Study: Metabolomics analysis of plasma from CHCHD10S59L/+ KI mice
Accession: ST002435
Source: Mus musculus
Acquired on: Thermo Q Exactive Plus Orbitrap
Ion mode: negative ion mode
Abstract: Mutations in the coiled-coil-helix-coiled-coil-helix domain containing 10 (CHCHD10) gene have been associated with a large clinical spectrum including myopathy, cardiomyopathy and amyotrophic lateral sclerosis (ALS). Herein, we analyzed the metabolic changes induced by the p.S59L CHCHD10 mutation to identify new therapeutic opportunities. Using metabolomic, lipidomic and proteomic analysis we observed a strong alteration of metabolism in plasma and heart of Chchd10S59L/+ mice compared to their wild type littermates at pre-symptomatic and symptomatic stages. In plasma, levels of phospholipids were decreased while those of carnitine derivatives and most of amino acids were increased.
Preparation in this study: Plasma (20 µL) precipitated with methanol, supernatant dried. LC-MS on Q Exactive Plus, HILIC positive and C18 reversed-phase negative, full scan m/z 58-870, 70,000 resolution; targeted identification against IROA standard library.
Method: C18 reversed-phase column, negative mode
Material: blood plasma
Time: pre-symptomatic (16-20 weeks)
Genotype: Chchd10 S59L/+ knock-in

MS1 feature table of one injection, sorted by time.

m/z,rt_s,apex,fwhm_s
455.150,567,2.2e5,3
336.105,567,2.4e5,3
210.150,568,1.2e6,3
373.178,568,4.7e5,3
322.128,568,4.1e5,3
433.256,568,5.3e5,4
185.081,568,3.1e5,13
487.176,568,2.0e5,5
114.933,569,6.5e5,29
269.013,569,3.3e5,4
365.086,569,3.0e5,4
118.926,569,3.8e5,2
371.902,569,1.7e5,44
231.087,569,4.9e5,4
146.960,570,4.8e5,59
156.102,570,3.4e5,11
93.033,570,2.8e5,6
178.948,570,2.0e5,38
200.092,570,4.5e5,10
329.123,570,4.3e5,4
230.082,570,3.7e5,3
213.963,571,7.3e5,17
118.926,571,3.3e5,2
220.098,571,1.8e5,4
205.012,571,2.8e5,5
221.082,571,3.9e5,4
378.919,571,2.8e5,34
100.932,571,1.7e5,2
324.182,571,1.7e5,4
118.926,572,3.8e5,7
367.149,572,1.9e5,2
211.097,573,2.9e5,16
111.019,573,1.9e5,51
192.928,573,2.3e5,47
306.060,573,1.8e5,3
152.034,573,1.8e5,3
244.155,573,3.6e5,3
168.102,573,2.4e5,4
471.181,574,6.3e5,4
257.101,574,6.0e5,3
453.223,574,2.7e5,3
339.229,574,2.4e5,3
375.206,574,5.4e5,3
230.903,574,3.0e5,3
321.219,574,1.7e5,2
159.102,575,7.2e5,3
225.114,575,2.3e5,5
92.025,575,5.2e5,3
171.982,575,2.9e5,5
167.032,575,2.6e5,16
311.112,575,2.3e5,4
245.103,575,2.2e5,5
418.272,575,1.8e5,3
110.975,575,6.2e5,5
288.956,575,5.1e5,5
434.960,575,4.7e5,6
370.915,575,3.8e5,4
244.127,575,3.2e5,3
108.020,575,2.7e5,6
496.930,575,2.4e5,4
366.972,576,1.1e6,5
360.955,576,1.1e6,5
552.971,576,2.4e5,3
79.955,576,1.8e5,2
254.067,576,4.9e5,4
428.943,576,4.8e5,6
101.023,576,3.0e5,104
502.948,576,1.9e5,5
384.936,576,1.7e5,23
244.028,576,2.5e5,9
100.932,576,1.9e5,2
234.077,576,3.2e5,8
304.915,577,2.1e5,42
268.156,577,5.9e5,3
263.150,577,2.5e5,7
143.107,578,8.6e5,3
245.140,578,5.1e5,5
255.085,578,4.0e5,3
373.235,578,1.1e6,3
207.066,578,5.3e5,3
315.099,579,3.0e5,3
310.932,579,4.7e5,36
248.961,579,8.6e5,39
180.972,579,6.0e5,44
117.918,579,4.4e5,8
316.948,579,4.0e5,33
184.915,579,2.3e5,44
311.162,580,3.2e5,5
317.115,580,1.8e5,3
99.925,580,1.0e6,8
486.212,580,2.3e5,3
118.926,580,3.3e5,2
253.106,581,2.7e5,4
463.067,581,1.8e5,3
100.932,581,2.3e5,1
325.214,581,2.3e5,3
513.319,581,2.1e5,2
345.055,582,9.8e5,7
361.191,582,6.4e5,3
557.218,582,3.7e5,3
292.117,582,2.8e5,4
123.080,582,2.6e5,4
441.084,582,2.0e5,3
651.236,582,2.0e5,3
192.103,582,1.8e5,3
269.036,582,1.7e5,5
68.994,582,1.2e6,8
435.131,582,1.0e6,4
339.038,582,9.5e5,6
372.223,582,8.6e5,4
428.114,582,8.4e5,3
324.055,582,6.0e5,4
313.177,582,4.4e5,3
287.023,582,4.4e5,4
118.926,582,4.2e5,1
210.113,582,3.7e5,10
348.998,582,3.7e5,5
245.056,582,3.0e5,4
255.073,582,3.0e5,6
111.019,582,2.9e5,2
256.119,582,2.6e5,4
113.023,582,2.5e5,62
293.041,582,2.5e5,6
229.127,582,2.2e5,7
509.136,582,1.7e5,4
457.166,582,1.1e6,3
332.021,582,9.2e5,5
169.086,582,4.9e5,5
375.203,582,1.9e5,3
645.219,582,1.8e5,2
225.053,582,1.0e6,4
309.005,582,8.1e5,5
407.025,582,3.3e5,6
329.161,582,3.0e5,4
289.023,582,2.8e5,5
514.231,582,2.2e5,4
328.026,582,1.9e5,4
431.123,582,1.7e5,3
318.041,583,7.5e5,5
454.239,583,4.0e5,3
442.153,583,3.0e5,3
343.188,583,2.6e5,9
496.102,583,2.6e5,3
259.073,583,2.3e5,3
638.201,583,1.9e5,2
258.172,583,1.8e5,4
213.113,583,3.4e5,4
211.083,583,2.9e5,4
304.026,583,2.5e5,5
436.135,583,2.2e5,4
223.074,583,1.7e5,4
420.170,583,8.4e5,4
612.824,583,2.5e5,3
513.228,583,6.6e5,3
361.151,583,3.3e5,4
271.130,583,3.2e5,11
181.050,583,1.7e5,5
272.054,584,3.2e5,4
400.008,584,2.0e5,6
503.120,584,1.8e5,5
267.039,584,4.4e5,6
145.050,584,9.3e5,48
397.094,585,5.6e5,4
99.925,585,1.1e6,2
419.077,585,4.3e5,4
118.926,585,3.4e5,3
244.966,585,2.7e5,5
175.097,585,2.3e5,32
413.059,585,1.8e5,3
296.151,585,1.7e5,3
318.204,585,4.7e5,4
263.004,585,2.6e5,5
295.167,585,2.4e5,3
413.043,585,2.4e5,6
258.135,586,9.4e5,3
263.129,586,1.7e5,2
190.006,586,2.7e5,7
384.953,586,2.1e5,6
79.956,586,2.8e5,4
289.166,586,3.5e5,3
118.926,587,4.2e5,1
316.965,587,5.2e5,5
353.209,587,5.0e5,3
213.074,587,2.5e5,11
390.970,587,2.4e5,5
188.006,587,4.8e5,6
79.956,587,3.4e5,3
326.925,587,2.1e5,7
322.982,587,5.4e5,6
117.918,587,5.3e5,10
254.101,587,4.4e5,4
299.162,587,3.8e5,10
397.004,587,3.5e5,5
255.124,588,8.7e5,5
226.145,588,3.9e5,4
301.061,588,2.3e5,3
239.090,589,9.8e5,4
270.901,589,3.1e5,5
272.898,589,2.9e5,5
277.106,589,1.8e5,4
68.994,589,1.1e6,7
271.117,589,4.7e5,4
162.055,589,3.2e5,3
189.113,589,2.8e5,4
259.119,589,6.9e5,4
253.145,589,1.7e5,4
203.129,590,5.3e5,4
307.078,590,2.8e5,4
109.028,590,2.7e5,13
165.978,590,2.3e5,26
339.104,590,1.8e5,4
295.167,590,5.6e5,4
373.190,590,4.9e5,3
280.117,590,2.9e5,2
152.034,591,2.5e5,4
400.209,591,1.8e5,3
225.113,591,1.9e5,5
169.086,592,2.5e5,6
265.106,592,8.5e5,4
117.918,592,5.4e5,2
460.213,592,4.4e5,3
336.144,592,2.5e5,3
331.180,592,2.2e5,3
167.107,592,2.0e5,5
194.045,592,3.2e5,4
252.070,592,2.5e5,4
427.155,592,1.7e5,4
211.097,593,8.4e5,4
118.926,593,3.4e5,5
359.126,593,9.0e5,3
426.204,593,1.0e6,3
173.118,593,6.1e5,4
372.194,593,2.6e5,3
253.051,594,7.8e5,3
253.016,594,2.5e5,6
494.303,594,1.8e5,3
178.050,595,4.2e5,4
227.129,595,3.0e5,4
460.319,595,1.8e5,3
337.214,595,7.3e5,4
134.060,595,5.8e5,3
387.251,595,5.5e5,3
376.100,595,3.3e5,5
238.109,595,2.2e5,4
196.134,595,2.8e5,5
200.129,595,2.4e5,3
297.135,596,3.9e5,4
199.097,597,4.2e5,5
215.092,597,3.0e5,7
471.181,597,2.2e5,7
164.071,597,2.1e5,13
399.251,597,1.9e5,4
118.926,597,3.3e5,2
296.149,597,2.3e5,3
255.114,598,4.4e5,3
331.131,598,2.0e5,4
299.198,598,8.8e5,4
245.103,598,4.4e5,4
253.070,598,3.8e5,3
340.138,598,3.6e5,8
280.117,598,3.2e5,3
168.139,598,2.4e5,6
254.101,598,2.4e5,3
185.081,598,8.9e5,3
443.289,598,3.7e5,11
155.071,598,2.7e5,3
357.240,599,7.5e5,3
341.209,599,5.8e5,3
153.055,599,2.5e5,3
273.135,599,1.9e5,6
237.080,599,1.7e5,6
187.116,599,1.9e5,4
167.107,599,1.8e5,5
257.140,599,4.2e5,6
375.167,600,7.3e5,3
271.119,600,2.2e5,6
343.224,600,2.2e5,3
273.171,601,2.7e5,6
395.256,601,9.0e5,3
118.926,601,3.2e5,5
333.183,601,6.8e5,3
225.113,602,8.3e5,5
231.124,603,4.1e5,7
360.240,603,3.3e5,4
132.867,603,2.5e5,35
158.978,603,5.7e5,38
272.104,604,1.9e5,4
344.103,604,2.1e5,3
475.183,604,2.0e5,4
350.120,604,5.9e5,3
134.060,604,5.4e5,3
417.261,604,3.4e5,15
314.071,604,2.1e5,4
418.108,604,1.8e5,3
178.050,604,6.4e5,3
236.127,604,3.0e5,4
197.118,605,1.7e5,4
373.188,605,3.7e5,4
169.086,605,2.3e5,4
193.035,605,6.2e5,4
335.024,605,2.9e5,6
227.090,605,7.6e5,4
275.151,605,4.8e5,5
325.177,606,1.8e5,5
198.059,607,1.7e5,4
285.135,607,7.4e5,4
245.103,607,5.0e5,4
441.171,607,6.0e5,3
200.092,607,1.7e5,10
345.196,608,5.3e5,3
259.119,608,3.9e5,4
270.172,608,3.9e5,4
442.173,608,1.7e5,3
229.108,609,1.9e5,4
257.140,609,5.4e5,5
118.926,609,3.7e5,3
286.167,609,1.7e5,5
623.419,609,3.5e5,3
282.172,610,2.3e5,3
251.129,610,1.8e5,3
428.227,610,2.1e5,4
311.151,611,1.9e5,4
185.081,611,1.8e5,8
221.058,612,2.8e5,4
332.151,612,2.5e5,4
466.222,612,1.9e5,4
241.108,612,5.5e5,4
118.926,612,3.5e5,2
321.183,612,1.9e5,3
325.214,613,5.7e5,4
356.081,613,1.7e5,19
238.145,613,2.2e5,3
349.177,613,1.7e5,3
589.435,613,2.6e5,3
291.122,613,5.9e5,4
310.932,614,7.3e5,33
245.140,614,7.1e5,3
118.926,614,3.4e5,2
316.213,614,2.1e5,7
239.090,614,3.3e5,4
259.155,614,2.7e5,3
211.097,614,2.4e5,5
444.218,614,6.1e5,3
146.960,614,5.8e5,64
228.124,615,1.8e5,12
414.097,615,2.6e5,3
285.135,615,5.9e5,4
347.162,615,1.8e5,11
288.161,616,4.2e5,3
384.936,616,2.6e5,23
329.161,616,1.9e5,8
248.093,616,1.7e5,5
118.926,616,3.2e5,1
295.117,616,3.0e5,4
273.135,617,1.2e6,4
117.918,617,6.9e5,26
326.071,617,4.9e5,3
423.212,617,3.8e5,3
269.046,617,1.9e5,4
309.219,617,8.7e5,3
356.104,617,3.9e5,3
313.178,617,3.6e5,9
372.214,617,3.5e5,4
281.054,617,1.9e5,3
285.066,617,6.1e5,4
139.112,617,5.0e5,3
475.280,617,2.5e5,2
346.036,617,1.8e5,3
248.127,618,4.0e5,3
313.120,618,2.6e5,3
310.098,618,2.2e5,3
425.217,618,2.0e5,3
362.120,618,1.1e6,3
183.102,618,6.6e5,4
153.018,618,5.1e5,7
284.104,618,4.2e5,3
353.054,618,3.8e5,4
442.173,618,3.7e5,3
430.108,618,3.6e5,4
118.926,618,3.5e5,2
450.248,618,3.4e5,2
472.230,618,3.3e5,2
424.091,618,2.6e5,3
359.071,618,5.0e5,5
61.987,618,3.4e5,96
323.021,618,2.0e5,3
231.124,620,1.2e6,8
118.926,620,3.3e5,1
321.182,620,2.6e5,2
413.266,620,2.5e5,6
439.244,620,2.4e5,3
258.171,620,1.7e5,5
241.106,620,3.9e5,3
253.050,620,3.2e5,7
334.012,621,8.7e5,7
291.122,621,6.0e5,4
400.995,621,2.1e5,6
253.145,621,3.0e5,4
257.140,622,4.4e5,5
440.277,622,4.3e5,3
